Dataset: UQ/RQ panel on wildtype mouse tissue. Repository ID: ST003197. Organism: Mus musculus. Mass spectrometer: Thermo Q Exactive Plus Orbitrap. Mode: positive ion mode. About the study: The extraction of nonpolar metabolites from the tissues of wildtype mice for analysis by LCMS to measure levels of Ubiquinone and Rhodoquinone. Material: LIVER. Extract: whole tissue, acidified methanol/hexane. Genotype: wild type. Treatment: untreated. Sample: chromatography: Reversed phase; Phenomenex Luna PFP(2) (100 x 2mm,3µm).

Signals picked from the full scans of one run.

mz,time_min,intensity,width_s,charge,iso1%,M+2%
758.572,6.77,1.6e4,33,-,-,-
731.560,6.77,1.6e4,3,-,-,-
927.721,6.78,3.1e4,4,-,-,-
648.472,6.78,2.0e4,74,-,-,-
981.799,6.78,1.5e4,6,-,-,-
924.768,6.79,4.1e4,6,-,-,-
887.686,6.79,3.9e4,25,-,-,-
951.709,6.79,2.1e4,6,-,-,-
825.582,6.79,1.9e4,5,-,-,-
639.410,6.79,1.8e4,7,-,-,-
959.719,6.79,1.7e4,9,-,-,-
765.521,6.79,1.7e4,8,-,-,-
840.682,6.79,1.6e4,6,-,-,-
882.653,6.80,4.0e4,4,-,-,-
940.741,6.80,3.7e4,146,-,-,-
778.687,6.80,2.8e4,6,1,53,26
658.517,6.80,2.5e4,25,-,-,-
843.715,6.80,1.9e4,17,1,48,-
807.568,6.80,1.9e4,7,-,-,-
783.574,6.80,1.7e4,7,-,-,-
635.458,6.82,1.9e4,26,-,-,-
810.553,6.83,1.6e4,10,-,-,-
650.435,6.84,2.5e4,22,-,-,-
677.472,6.84,2.4e4,23,-,-,-
882.679,6.85,3.4e4,8,-,-,-
651.447,6.85,3.2e4,19,-,-,-
619.443,6.85,2.0e4,8,-,-,-
788.612,6.85,1.6e4,11,-,-,-
814.641,6.85,1.5e4,4,-,-,-
963.712,6.87,3.0e4,27,-,-,-
602.523,6.87,2.7e4,10,-,-,-
965.712,6.87,2.1e4,14,1,49,-
688.530,6.88,1.8e4,15,-,-,-
901.827,6.89,4.1e4,6,1,71,-
652.446,6.89,3.2e4,15,-,-,-
927.248,6.89,2.4e4,10,1,70,-
916.700,6.91,2.4e4,6,-,-,-
653.460,6.91,2.4e4,16,-,-,-
855.170,6.92,3.7e4,10,-,-,-
927.735,6.92,3.6e4,9,-,-,-
649.441,6.92,3.2e4,47,-,-,-
901.797,6.92,3.1e4,3,-,-,-
669.422,6.92,3.0e4,76,1,39,-
964.715,6.92,2.9e4,22,-,-,-
928.719,6.92,2.6e4,17,-,-,-
658.513,6.92,2.5e4,77,-,-,-
797.570,6.92,2.1e4,10,-,-,-
914.238,6.94,2.2e4,10,1,57,-
813.606,6.94,2.1e4,13,-,-,-
876.263,6.94,1.8e4,7,-,-,-
821.613,6.94,1.6e4,12,-,-,-
621.439,6.95,2.9e4,3,-,-,-
931.689,6.96,3.4e4,5,-,-,-
857.642,6.96,2.4e4,10,-,-,-
844.699,6.96,2.2e4,7,-,-,-
659.530,6.96,2.1e4,32,-,-,-
950.709,6.96,2.1e4,16,-,-,-
856.169,6.96,1.9e4,10,-,-,-
781.579,6.96,1.6e4,7,-,-,-
874.255,6.97,2.0e4,10,1,71,-
621.432,6.98,3.4e4,2,-,-,-
872.738,6.98,2.7e4,6,-,-,-
605.417,6.98,1.9e4,14,-,-,-
974.753,6.98,1.9e4,5,1,74,-
843.703,6.99,4.3e4,10,1,60,-
929.665,6.99,3.1e4,18,-,-,-
827.707,6.99,3.1e4,8,-,-,-
801.593,6.99,2.6e4,49,-,-,-
677.478,6.99,2.0e4,10,-,-,-
942.704,6.99,1.8e4,7,-,-,-
825.592,6.99,1.7e4,18,-,-,-
903.665,7.00,2.2e4,11,-,-,-
957.776,7.01,1.7e4,6,-,-,-
859.663,7.01,1.5e4,10,-,-,-
943.717,7.02,3.6e4,31,-,-,-
927.673,7.02,2.6e4,2,-,-,-
767.535,7.02,1.6e4,11,-,-,-
887.696,7.03,4.0e4,37,-,-,-
645.455,7.03,2.7e4,15,-,-,-
644.503,7.03,2.6e4,38,-,-,-
857.656,7.03,2.6e4,4,-,-,-
639.412,7.03,2.0e4,26,-,-,-
926.815,7.03,1.7e4,12,-,-,-
687.443,7.03,1.7e4,15,-,-,-
861.620,7.03,1.6e4,36,-,-,-
875.810,7.04,2.5e4,5,-,-,-
900.791,7.05,2.1e4,4,-,-,-
810.567,7.05,1.8e4,7,-,-,-
945.734,7.06,2.9e4,9,-,-,-
974.761,7.06,2.0e4,12,-,-,-
942.717,7.06,1.9e4,10,-,-,-
842.689,7.06,1.9e4,7,-,-,-
674.499,7.06,1.7e4,42,-,-,-
605.405,7.06,1.5e4,7,-,-,-
769.577,7.06,1.5e4,3,-,-,-
775.581,7.07,1.6e4,6,-,-,-
898.760,7.08,3.8e4,7,-,-,-
863.648,7.08,2.8e4,18,-,-,-
811.576,7.08,2.6e4,18,-,-,-
773.575,7.08,1.8e4,11,-,-,-
755.574,7.08,1.6e4,7,-,-,-
973.760,7.10,3.1e4,14,-,-,-
621.438,7.10,2.5e4,12,-,-,-
737.545,7.10,2.2e4,10,-,-,-
903.632,7.10,2.1e4,4,-,-,-
726.455,7.12,2.3e4,36,-,-,-
810.547,7.12,1.6e4,13,-,-,-
605.415,7.12,1.5e4,11,-,-,-
890.656,7.14,2.3e4,7,-,-,-
945.723,7.14,2.2e4,6,1,80,-
635.454,7.14,1.9e4,10,-,-,-
853.725,7.15,2.2e4,18,-,-,-
649.448,7.15,2.2e4,16,-,-,-
672.535,7.15,2.0e4,10,-,-,-
809.568,7.15,1.6e4,10,-,-,-
645.448,7.16,2.4e4,16,-,-,-
641.366,7.16,1.7e4,4,-,-,-
927.686,7.20,2.9e4,10,-,-,-
879.627,7.20,2.2e4,9,-,-,-
677.483,7.20,1.8e4,8,-,-,-
842.686,7.20,1.5e4,2,-,-,-
914.730,7.22,3.6e4,4,-,-,-
916.680,7.22,3.1e4,11,-,-,-
888.771,7.22,2.5e4,10,-,-,-
862.788,7.22,2.3e4,10,-,-,-
639.414,7.22,2.2e4,20,-,-,-
950.687,7.22,2.1e4,7,-,-,-
797.566,7.22,2.0e4,3,-,-,-
783.581,7.22,1.8e4,9,-,-,-
793.575,7.22,1.8e4,20,1,48,-
859.685,7.22,1.7e4,16,-,-,-
969.715,7.22,1.6e4,14,1,86,-
838.624,7.22,1.5e4,10,-,-,-
914.721,7.23,3.5e4,11,-,-,-
951.697,7.23,2.9e4,31,1,56,-
945.729,7.23,2.8e4,10,-,-,-
811.575,7.23,2.4e4,8,-,-,-
928.714,7.23,2.2e4,7,-,-,-
764.522,7.23,1.8e4,15,-,-,-
961.724,7.23,1.6e4,6,-,-,-
827.600,7.23,1.6e4,12,-,-,-
967.710,7.23,1.6e4,16,-,-,-
872.760,7.24,2.3e4,22,-,-,-
737.551,7.24,1.8e4,14,-,-,-
757.573,7.24,1.7e4,13,-,-,-
759.559,7.24,1.6e4,4,-,-,-
619.443,7.24,1.6e4,9,-,-,-
963.706,7.25,1.5e4,17,-,-,-
947.736,7.26,2.7e4,6,-,-,-
626.667,7.26,2.6e4,23,1,50,-
926.680,7.26,2.2e4,6,-,-,-
882.660,7.27,4.1e4,21,-,-,-
941.710,7.27,3.2e4,9,-,-,-
842.703,7.27,2.1e4,18,-,-,-
843.721,7.27,1.9e4,9,-,-,-
856.650,7.27,1.9e4,18,-,-,-
948.717,7.27,1.7e4,11,-,-,-
781.578,7.28,1.5e4,7,-,-,-
879.745,7.30,2.7e4,6,-,-,-
880.655,7.30,1.8e4,7,-,-,-
840.680,7.30,1.8e4,7,-,-,-
673.491,7.31,2.5e4,18,-,-,-
785.572,7.31,2.4e4,27,-,-,-
619.438,7.31,2.2e4,76,-,-,-
864.651,7.31,1.8e4,39,-,-,-
672.523,7.31,1.6e4,4,-,-,-
903.639,7.32,2.1e4,7,-,-,-
944.714,7.32,2.0e4,9,-,-,-
942.724,7.32,1.7e4,6,-,-,-
882.675,7.33,3.2e4,2,-,-,-
927.710,7.33,3.2e4,20,-,-,-
932.682,7.33,3.1e4,51,-,-,-
813.601,7.33,2.7e4,8,-,-,-
621.438,7.33,2.6e4,16,-,-,-
903.664,7.33,2.2e4,14,-,-,-
859.676,7.33,2.1e4,25,-,-,-
773.560,7.33,2.0e4,9,-,-,-
775.575,7.33,1.8e4,20,-,-,-
792.586,7.33,1.7e4,4,-,-,-
783.594,7.33,1.7e4,6,-,-,-
819.598,7.33,1.5e4,21,-,-,-
863.654,7.34,3.4e4,54,-,-,-
857.665,7.34,3.3e4,27,1,58,-
813.611,7.34,2.4e4,16,-,-,-
839.658,7.34,2.4e4,31,-,-,-
879.638,7.34,2.2e4,6,-,-,-
947.721,7.34,2.1e4,9,-,-,-
757.583,7.34,2.0e4,8,-,-,-
769.574,7.34,1.8e4,7,-,-,-
759.559,7.34,1.6e4,8,-,-,-
825.593,7.34,1.6e4,18,-,-,-
732.546,7.34,1.5e4,7,-,-,-
926.714,7.35,2.5e4,4,-,-,-
951.704,7.35,2.4e4,3,-,-,-
825.580,7.35,1.7e4,6,-,-,-
788.603,7.35,1.5e4,18,-,-,-
959.724,7.35,1.5e4,9,-,-,-
931.681,7.36,4.2e4,7,-,-,-
635.460,7.36,2.1e4,66,-,-,-
737.537,7.36,1.8e4,12,-,-,-
